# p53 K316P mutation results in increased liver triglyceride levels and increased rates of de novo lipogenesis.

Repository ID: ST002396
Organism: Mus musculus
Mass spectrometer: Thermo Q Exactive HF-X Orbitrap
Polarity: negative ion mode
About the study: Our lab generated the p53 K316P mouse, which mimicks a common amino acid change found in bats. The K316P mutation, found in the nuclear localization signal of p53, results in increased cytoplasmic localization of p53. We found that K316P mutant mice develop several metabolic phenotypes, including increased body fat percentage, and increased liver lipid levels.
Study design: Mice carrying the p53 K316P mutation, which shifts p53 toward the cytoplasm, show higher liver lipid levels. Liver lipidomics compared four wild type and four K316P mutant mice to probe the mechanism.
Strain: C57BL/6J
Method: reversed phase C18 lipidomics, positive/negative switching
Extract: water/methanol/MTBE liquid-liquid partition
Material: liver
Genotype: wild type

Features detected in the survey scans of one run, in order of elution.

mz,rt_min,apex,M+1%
339.007,13.70,1.1e5,-
219.845,13.70,1.1e5,-
1163.854,13.73,4.6e5,98
204.989,13.73,1.4e5,-
483.008,13.73,1.3e5,-
221.842,13.73,1.3e5,-
425.004,13.73,1.3e5,-
736.488,13.75,3.3e5,-
455.014,13.75,1.6e5,-
257.819,13.75,1.6e5,-
469.029,13.75,1.3e5,-
429.017,13.75,1.3e5,-
223.028,13.77,2.0e5,-
461.005,13.77,1.8e5,-
1176.863,13.79,8.7e5,134
1169.742,13.79,7.0e5,78
1203.380,13.79,5.0e5,-
948.741,13.79,4.7e5,-
947.736,13.79,4.7e5,-
699.480,13.79,4.2e5,90
307.000,13.79,1.8e5,-
431.014,13.79,1.6e5,-
439.001,13.79,1.4e5,-
282.981,13.79,1.2e5,-
422.990,13.79,1.1e5,-
1189.869,13.82,7.2e5,127
231.932,13.82,5.6e5,-
1164.862,13.82,4.5e5,69
281.249,13.82,2.4e5,-
314.988,13.82,2.2e5,-
525.018,13.82,2.1e5,-
254.987,13.82,1.9e5,-
464.999,13.82,1.6e5,-
316.984,13.82,1.5e5,-
449.004,13.82,1.4e5,-
416.999,13.82,1.3e5,-
751.511,13.84,5.8e5,103
1550.914,13.84,4.4e5,73
1373.949,13.84,4.3e5,110
218.707,13.84,3.7e5,-
